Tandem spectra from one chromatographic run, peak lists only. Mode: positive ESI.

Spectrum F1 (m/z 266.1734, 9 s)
strong (>30%): 149.0230 266.1711
medium (5-30%): 150.0261 165.0010
weak (<5%): 59.0519 87.0465 103.0098 115.0740 121.0286 122.0315 183.0103 183.0614 206.0802 231.1609

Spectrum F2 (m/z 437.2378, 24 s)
strong (>30%): 437.2346
medium (5-30%): 114.8922 339.0005 355.0507 377.0157
weak (<5%): 112.8947 116.8883 191.0058 238.9075 278.9006 281.0121 294.8764 354.8835 354.9740

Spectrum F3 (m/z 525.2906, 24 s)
strong (>30%): 278.8966 525.2886
medium (5-30%): 114.8918 136.9390 165.9660 180.9658 270.8277 292.8789 344.9844 360.8996 360.9552 442.7458 442.9057 443.9091

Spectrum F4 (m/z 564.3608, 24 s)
strong (>30%): 112.8956 136.9394 138.9379 218.9429 220.9407 292.8765 294.8743 300.9460 302.9453 318.9189 400.9234 466.7845 466.9518 482.9283

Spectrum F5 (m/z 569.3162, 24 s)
strong (>30%): 307.0120 471.0192 569.3091
medium (5-30%): 136.9386 166.9514 218.9420 234.9166 291.0388 322.8837 373.9752 389.0147 471.0611 471.9490 486.9933

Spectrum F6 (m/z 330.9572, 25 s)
strong (>30%): 166.9502
medium (5-30%): 136.9405 150.9757 207.0446 225.0539 251.0344 269.0435 287.0550 330.9579
weak (<5%): 181.0649 243.0654 248.9543 249.0572 305.0679

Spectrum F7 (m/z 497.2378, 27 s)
strong (>30%): 136.9399 218.9433 234.9171 316.9208 497.2372
medium (5-30%): 300.9467 332.8943 398.9241 414.8971
weak (<5%): 317.9231

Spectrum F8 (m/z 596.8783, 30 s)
strong (>30%): 136.9402 176.8753 218.9416 220.9431 316.9183 332.8866 340.8810 356.8568 425.1313 438.8571 498.8972
medium (5-30%): 138.9387 318.9185 334.8683

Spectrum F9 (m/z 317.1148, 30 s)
strong (>30%): 136.9396 218.9427 317.1151
medium (5-30%): 234.9162
weak (<5%): 135.0834 159.0785 196.9508 257.1349 299.1412

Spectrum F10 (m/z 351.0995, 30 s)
strong (>30%): 351.0995
medium (5-30%): 104.9931 186.9930 268.8285 268.9966 269.0747 291.0973 291.1984
weak (<5%): 252.9198 267.0916 269.0389 310.1260 315.2319 333.2380

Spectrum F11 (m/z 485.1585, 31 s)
strong (>30%): 485.1586
medium (5-30%): 320.9414 387.1277 425.0619 425.1349
weak (<5%): 71.0628 136.9375 160.8958 178.8697 346.0835 403.1388 425.2545 450.3224 467.3464

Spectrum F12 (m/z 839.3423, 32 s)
strong (>30%): 453.1681
medium (5-30%): 425.1364 839.3406

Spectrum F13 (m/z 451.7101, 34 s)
strong (>30%): 239.1433 271.2061 331.1277 381.2818 387.2992 390.9881 391.9836 396.0976 415.2991 416.3135 433.3336 434.1860 434.3260
medium (5-30%): 433.3148

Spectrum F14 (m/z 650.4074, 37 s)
strong (>30%): 219.1733 650.4056
medium (5-30%): 119.0839 415.2113
weak (<5%): 203.1418 454.1699

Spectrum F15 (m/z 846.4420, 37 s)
strong (>30%): 415.2119 432.2388
medium (5-30%): 119.0850 281.1381 846.4443
weak (<5%): 135.0797 295.1173

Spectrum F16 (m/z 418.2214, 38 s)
strong (>30%): 119.0845 120.0880 418.2198
medium (5-30%): 121.0916
weak (<5%): 91.0557 92.0588 115.0516 117.0708 118.0735 122.0937 133.0644 135.0808 136.0831 283.1414

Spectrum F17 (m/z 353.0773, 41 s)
strong (>30%): 353.0777
medium (5-30%): 291.0246
weak (<5%): 81.0700 119.0850 157.0993 169.1214 232.9282 247.0349 249.0133 279.1577 292.9987 293.1962 335.1795 336.2856

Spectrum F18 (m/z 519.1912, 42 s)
strong (>30%): 437.1948
medium (5-30%): 459.1773 519.1940

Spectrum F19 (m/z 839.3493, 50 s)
strong (>30%): 425.1479 453.1663
medium (5-30%): 839.3542
weak (<5%): 455.1688

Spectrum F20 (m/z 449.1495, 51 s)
strong (>30%): 337.0247 393.0871 449.1519
medium (5-30%): 260.9914 389.3438 403.3533 413.3402 431.3493
weak (<5%): 133.0655 147.1164 163.0125 301.2486 335.9372 353.3242

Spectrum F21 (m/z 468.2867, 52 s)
strong (>30%): 451.1653 468.2892
medium (5-30%): 100.1124 184.0728 239.1469 321.0269 331.1306 377.0918 387.1918 395.1016 433.1504 433.3315 450.3658 451.3652

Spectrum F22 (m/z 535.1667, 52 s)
strong (>30%): 453.1671 535.1664
medium (5-30%): 437.1945 475.1490
weak (<5%): 363.1765 373.2698 419.2293 448.2202 475.2985 499.3816 517.3856

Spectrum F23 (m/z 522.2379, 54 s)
strong (>30%): 393.0865 449.1483
medium (5-30%): 260.9922 337.0241 385.1647 505.2187
weak (<5%): 265.1067 437.1910 440.1998

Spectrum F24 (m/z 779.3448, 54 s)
strong (>30%): 365.1360 437.1926
medium (5-30%): 779.3387
weak (<5%): 230.2449 365.2382 453.1660

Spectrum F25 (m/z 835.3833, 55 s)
strong (>30%): 421.1982 437.1927 835.3843

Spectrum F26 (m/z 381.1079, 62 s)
strong (>30%): 381.1105
medium (5-30%): 260.9555 321.1308
weak (<5%): 98.9794 103.1328 157.0981 172.9440 185.0934 257.1360 261.0330 278.9693 298.9541 321.2343 363.3280

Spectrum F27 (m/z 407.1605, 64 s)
strong (>30%): 133.0622 286.9737 324.9633 347.1546 351.0982 371.2661 389.3054 389.3308
medium (5-30%): 214.9491 255.2044 257.1086

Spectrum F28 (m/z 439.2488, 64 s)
strong (>30%): 119.0853 261.1110 439.2455
medium (5-30%): 133.0618 263.1284 379.1185 379.2903 385.3529 403.3145 422.3569
weak (<5%): 109.0975 239.1482 378.8918 422.3380

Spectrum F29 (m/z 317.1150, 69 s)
strong (>30%): 317.1135
medium (5-30%): 256.9622 282.2479 300.2599
weak (<5%): 81.0694 82.0788 95.0881 98.9767 214.9554 236.2444 246.2269 274.9757 281.2652 299.2377

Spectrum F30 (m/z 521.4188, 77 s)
strong (>30%): 184.0734 503.3333
medium (5-30%): 104.1076 124.9995 185.0760
weak (<5%): 86.0971 105.1112 338.2770 519.6679

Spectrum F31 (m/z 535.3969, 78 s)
strong (>30%): 339.2492 535.3959
medium (5-30%): 184.0733
weak (<5%): 124.9995 185.0758 363.1706 419.2323 475.2624 475.3007 499.3825 500.3841 517.3820 517.3907 518.3847

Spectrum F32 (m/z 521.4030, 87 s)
strong (>30%): 184.0731 503.3333
medium (5-30%): 104.1077 105.1110 124.9993 185.0761
weak (<5%): 86.0971 338.2779 444.2599 503.4104 519.6735

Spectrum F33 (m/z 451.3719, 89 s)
strong (>30%): 397.3478 405.3699 415.3586 433.3681
medium (5-30%): 85.0299 95.0832 175.0152 231.2167 271.1550 377.0887 387.3637 391.2427 395.1017 415.3191

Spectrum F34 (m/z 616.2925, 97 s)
strong (>30%): 513.1875 534.2943 616.2895
medium (5-30%): 203.0087 262.0814 453.1764 459.2495 500.2447 518.3224 557.1638
weak (<5%): 104.1074 304.0199 360.0499 556.2656

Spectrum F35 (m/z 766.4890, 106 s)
strong (>30%): 518.3230 519.3246
medium (5-30%): 104.1060 459.2489 460.2511 496.3474 520.3196 583.3497 707.3582
weak (<5%): 291.2335 421.2369 485.2654 522.3538 545.3337

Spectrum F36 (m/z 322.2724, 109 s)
strong (>30%): 281.1800 305.2481 305.2710 322.2736
medium (5-30%): 89.0588 133.0995 262.9816
weak (<5%): 93.0672 151.0950

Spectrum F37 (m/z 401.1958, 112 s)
strong (>30%): 401.1979
medium (5-30%): 341.1879
weak (<5%): 85.0276 241.2007 281.1760 281.1907 299.1891 319.1943 341.0913 343.1934 384.2816

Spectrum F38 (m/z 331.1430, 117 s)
strong (>30%): 220.1234 235.1467
medium (5-30%): 205.0996 223.1479 313.1330 331.1453
weak (<5%): 193.0989 208.1231 219.1193 234.1438 236.1550 237.1622 281.1107

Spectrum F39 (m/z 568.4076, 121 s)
strong (>30%): 510.3555
medium (5-30%): 184.0722 492.3463 568.4073
weak (<5%): 104.1063 327.2957 509.2566

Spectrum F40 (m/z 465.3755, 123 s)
strong (>30%): 213.0508 259.0127 283.1743 465.3741
medium (5-30%): 112.9999 117.0090 133.0852 147.0222 165.0296 195.0409 283.0542 405.3365 409.1145 447.1644

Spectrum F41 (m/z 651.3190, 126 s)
strong (>30%): 651.3225
medium (5-30%): 184.0719 219.1738 531.1193 569.2311 595.2569
weak (<5%): 119.0833 163.1120 203.1428 471.0951 489.1148 539.1990 549.1286 634.3890

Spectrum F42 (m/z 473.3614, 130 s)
strong (>30%): 473.3577
medium (5-30%): 295.1935 353.1583
weak (<5%): 59.0612 313.1646 313.2070 331.2127 353.1489 353.2355 413.1752 413.2197 413.2642 455.3548

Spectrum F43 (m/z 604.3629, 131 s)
strong (>30%): 604.3638
medium (5-30%): 74.0974 487.2793 531.2751 546.3533
weak (<5%): 119.0831 146.9827 184.0737 341.3040 414.2790 441.3192 499.2812 544.3513 586.4435

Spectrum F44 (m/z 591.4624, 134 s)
strong (>30%): 591.4603
medium (5-30%): 59.0622 339.2511
weak (<5%): 60.0654 311.2170 531.1637 531.3438 532.2775 533.3469 555.4493 556.4453 573.4512 589.4135 589.4375

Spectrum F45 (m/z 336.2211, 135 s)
strong (>30%): 295.1940 313.2049
medium (5-30%): 336.2197
weak (<5%): 56.9664 331.2165

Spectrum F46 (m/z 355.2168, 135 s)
strong (>30%): 295.1941 313.2046
medium (5-30%): 355.2164
weak (<5%): 331.2162

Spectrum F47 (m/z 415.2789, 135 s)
strong (>30%): 295.1941 313.2047
medium (5-30%): 119.0848 331.2149 355.2164 355.2522 415.2825
weak (<5%): 373.2273

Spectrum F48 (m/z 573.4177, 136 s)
strong (>30%): 573.4171
medium (5-30%): 453.1838 471.1938 513.3267 541.3845 555.4423
weak (<5%): 171.1026 287.1555 387.3264 441.3453 459.3518 532.1586 537.4331 571.5857

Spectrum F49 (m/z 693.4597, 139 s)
strong (>30%): 693.4555
medium (5-30%): 573.4135 633.4368
weak (<5%): 184.0717 377.1949 414.2567 573.2870 591.4236 633.2988 633.3761 651.4567 691.2139

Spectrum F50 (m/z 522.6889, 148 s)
strong (>30%): 184.0726 504.3492
medium (5-30%): 104.1057 124.9977 258.1103 403.2195 459.2186 477.2302 491.7959 492.2945 500.7996 504.4110 505.4238 506.3589

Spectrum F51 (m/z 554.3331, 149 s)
strong (>30%): 487.2831 554.3373
medium (5-30%): 104.1074 146.9830 162.9445 203.0064 262.0807 341.3086 384.1927 412.2030
weak (<5%): 443.2588 447.2205 537.4446 546.4070

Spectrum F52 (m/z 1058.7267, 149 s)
strong (>30%): 1058.7239
medium (5-30%): 524.3716 1047.7362
weak (<5%): 104.1063 184.0723 506.3580 538.3862 546.3563 797.0381 797.5387 980.6310 1048.7198 1048.7478 1055.2966

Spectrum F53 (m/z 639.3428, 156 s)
strong (>30%): 583.2511
medium (5-30%): 338.0283 394.0911 395.0930 526.1852 527.1880 582.2482
weak (<5%): 337.0250 339.0297 393.0883 470.1226 471.1250

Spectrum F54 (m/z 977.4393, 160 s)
strong (>30%): 659.2896 977.4408
medium (5-30%): 660.2931
weak (<5%): 659.7899

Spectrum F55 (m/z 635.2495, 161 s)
strong (>30%): 184.0720 355.2183 373.2242 553.2560 617.4452
medium (5-30%): 337.2056 417.2197 581.2390 599.4847 617.4196 618.4650

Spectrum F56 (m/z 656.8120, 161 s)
strong (>30%): 581.2438 637.3061 639.3124 640.3151
medium (5-30%): 525.1805 527.1874 528.1895 582.2470 583.2490 584.2529 638.3102 654.3333 656.8099
weak (<5%): 526.1839

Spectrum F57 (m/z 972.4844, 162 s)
strong (>30%): 637.3068
medium (5-30%): 581.2440 638.3107 654.3330 655.3356 972.4831
weak (<5%): 582.2464

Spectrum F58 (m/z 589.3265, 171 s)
strong (>30%): 59.0623 589.3271
weak (<5%): 529.2330

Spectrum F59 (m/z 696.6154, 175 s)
strong (>30%): 636.4552 637.3046 696.6119
medium (5-30%): 59.0620 100.1135 281.2503 339.2479 513.3547 581.2471 619.4919 636.3990 637.2278 637.3452 637.3597

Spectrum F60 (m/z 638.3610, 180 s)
strong (>30%): 582.2466 638.3669
medium (5-30%): 100.1144 337.0244 338.0293 393.0881 470.1158 525.1776 526.1826 539.2527 553.2587 581.2426
weak (<5%): 394.0899 469.1310

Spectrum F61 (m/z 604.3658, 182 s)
strong (>30%): 74.0980 604.3609
medium (5-30%): 119.0865 323.2766 324.2852 487.2790 531.2741
weak (<5%): 487.2675 544.1430 546.3438 587.3376

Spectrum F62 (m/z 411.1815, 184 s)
strong (>30%): 133.0646 411.1817
medium (5-30%): 135.0824 329.2448
weak (<5%): 121.0995 135.1160 139.1452 197.0987 361.3031

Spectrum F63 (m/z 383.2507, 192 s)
strong (>30%): 323.2257 341.2362 383.2547
medium (5-30%): 359.2469
weak (<5%): 301.1432

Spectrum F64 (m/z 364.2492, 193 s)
strong (>30%): 323.2255 329.2954 347.3070
medium (5-30%): 253.2528 254.2557 255.2583 328.2920 341.2367 364.2505
weak (<5%): 57.0718 71.0879 81.0717 273.2685 327.2892

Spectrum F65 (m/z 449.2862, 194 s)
strong (>30%): 367.2827
medium (5-30%): 104.9918 315.2250 389.2610 407.2618 431.3935 449.2846

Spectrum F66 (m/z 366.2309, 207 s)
strong (>30%): 88.1128
medium (5-30%): 88.0756
weak (<5%): 279.0888 366.2315

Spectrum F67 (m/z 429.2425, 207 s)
strong (>30%): 429.2394
medium (5-30%): 165.0894 310.2814
weak (<5%): 88.1142

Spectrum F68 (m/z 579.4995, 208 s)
strong (>30%): 184.0719 301.1408 543.4713 561.4886 579.4985
medium (5-30%): 185.0753 279.2298 300.2110 433.2926 445.4036 467.3708 525.4632 547.4017 561.4081

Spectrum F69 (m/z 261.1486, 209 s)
strong (>30%): 98.9758 140.0011 160.0335 201.0623
medium (5-30%): 83.0014 89.0592 99.9767 141.0029 159.0327 159.9992
weak (<5%): 158.9948

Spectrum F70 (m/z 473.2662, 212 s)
strong (>30%): 413.2632 473.2660
medium (5-30%): 59.0625 88.1131 301.1414 410.8936 441.3423 455.2888 455.3471 455.4116 456.3750
weak (<5%): 305.0917 420.3928 437.3378

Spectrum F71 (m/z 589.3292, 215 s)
strong (>30%): 589.3275
medium (5-30%): 59.0620
weak (<5%): 311.1856 572.3386

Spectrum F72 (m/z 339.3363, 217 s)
strong (>30%): 339.3368
medium (5-30%): 180.9791 256.9635 257.2625 279.2328 321.2798
weak (<5%): 69.0763 83.0863 98.9735 98.9799 102.1307 179.1782 256.2602 279.0421

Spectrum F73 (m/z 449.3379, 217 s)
strong (>30%): 59.0628 449.3372
medium (5-30%): 279.2361 388.9121 431.3799

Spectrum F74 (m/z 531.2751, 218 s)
strong (>30%): 119.0853 531.2748
medium (5-30%): 133.0650 220.1239 235.1475 411.1794 495.4196 529.5466
weak (<5%): 111.0440 117.0702 243.1000 247.1365 397.1971 513.4110

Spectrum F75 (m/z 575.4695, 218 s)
strong (>30%): 575.4635
medium (5-30%): 557.4537 558.4599
weak (<5%): 251.0456 277.2152 278.2234 279.2317 295.2215 363.1668 403.3536 456.3588 461.3661 474.3636 515.1754

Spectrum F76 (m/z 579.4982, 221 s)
strong (>30%): 301.1412 561.4877 579.4962
medium (5-30%): 184.0717 300.2074 302.2215 515.4899 525.4734 543.4730
weak (<5%): 279.2304 281.2456 381.3017 523.2051 526.4712

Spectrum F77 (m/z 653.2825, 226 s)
strong (>30%): 653.2828
medium (5-30%): 541.1600 597.2223 636.3340
weak (<5%): 262.9824 273.0301 329.0971 352.9999 385.1568 409.0612 485.1018 524.2049 580.2597 580.2716

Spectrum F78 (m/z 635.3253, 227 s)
strong (>30%): 635.3257
medium (5-30%): 219.1745 467.1365 523.2022 579.2665
weak (<5%): 163.1108 203.1409 241.1963 271.2067 279.1165 335.1735 361.0965 417.1635 575.3311

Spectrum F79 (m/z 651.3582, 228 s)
strong (>30%): 651.3592
medium (5-30%): 353.1887 595.3002
weak (<5%): 165.0297 261.1126 296.2238 297.1246 311.2956 521.4000 539.2291 556.0609 591.3793 591.4320 634.3246

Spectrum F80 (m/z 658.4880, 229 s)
strong (>30%): 658.4893
medium (5-30%): 177.0899 459.2606 598.4224
weak (<5%): 133.0643 413.2570 559.3087 597.4243 641.4326

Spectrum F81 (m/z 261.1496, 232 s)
strong (>30%): 98.9739 99.9792 141.0066 159.0332 219.0749
medium (5-30%): 158.9964 160.0344 177.0410 201.0581
weak (<5%): 128.9523 158.0139

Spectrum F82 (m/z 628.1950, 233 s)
strong (>30%): 355.0695 371.1011 628.1946
medium (5-30%): 223.0626 266.9983 281.0504 285.0095 297.0817 299.0611 341.0187 429.0883 445.1207 593.1573
weak (<5%): 207.0300

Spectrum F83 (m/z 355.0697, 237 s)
strong (>30%): 73.0474 234.8979 250.9680 266.9989 278.9740
medium (5-30%): 55.0604 67.0564 97.1048 123.1170 265.0614 267.1900 285.0174 323.2968 341.3026

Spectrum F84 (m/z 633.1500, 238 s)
strong (>30%): 633.1524
medium (5-30%): 184.0724
weak (<5%): 59.0619 344.0144 357.0710 358.0737 374.1016 448.1223 498.1453 597.1573 597.4108 601.4736

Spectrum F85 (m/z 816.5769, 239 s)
strong (>30%): 816.5743
medium (5-30%): 184.0731 798.5693
weak (<5%): 185.0777 633.4531 676.4518 716.4818 757.4418 780.5532 798.5222 799.6155

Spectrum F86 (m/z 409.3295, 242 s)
strong (>30%): 409.3284
medium (5-30%): 149.0221 150.0253 167.0320 391.3590 392.2894
weak (<5%): 71.0876 121.0275 141.0920 168.0343 195.1191 349.1645 377.3433 392.3360

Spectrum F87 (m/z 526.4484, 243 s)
strong (>30%): 88.1120 526.4496
medium (5-30%): 88.0742 133.0884 177.1135 185.0745 491.4387 508.4040
weak (<5%): 89.0571 327.1964 413.2692

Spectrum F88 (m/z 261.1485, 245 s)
strong (>30%): 98.9748 99.9789
medium (5-30%): 140.0006 141.0039 149.0228 159.0309 160.0378 177.0397 178.0477 202.0984 220.0958 261.1523
weak (<5%): 116.9854 158.9951

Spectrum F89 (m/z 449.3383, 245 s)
strong (>30%): 59.0621 449.3335
weak (<5%): 413.3441 414.3346

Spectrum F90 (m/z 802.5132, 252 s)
strong (>30%): 802.5181
medium (5-30%): 184.0728 784.5918
weak (<5%): 59.0607 102.1309 413.2769 742.3633 742.5366 742.5731 743.4359 784.5387 784.5648

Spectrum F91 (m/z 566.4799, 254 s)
strong (>30%): 88.1124 369.3518
medium (5-30%): 243.2091 311.2931 419.3469 479.3718 548.3791 549.4818
weak (<5%): 88.0760 100.1107 147.1171 286.2534 461.3623 506.1914

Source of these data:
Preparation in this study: Serum lipid extraction.
Sample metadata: run type: pooled QC; method: LC-QTOF positive mode
Title: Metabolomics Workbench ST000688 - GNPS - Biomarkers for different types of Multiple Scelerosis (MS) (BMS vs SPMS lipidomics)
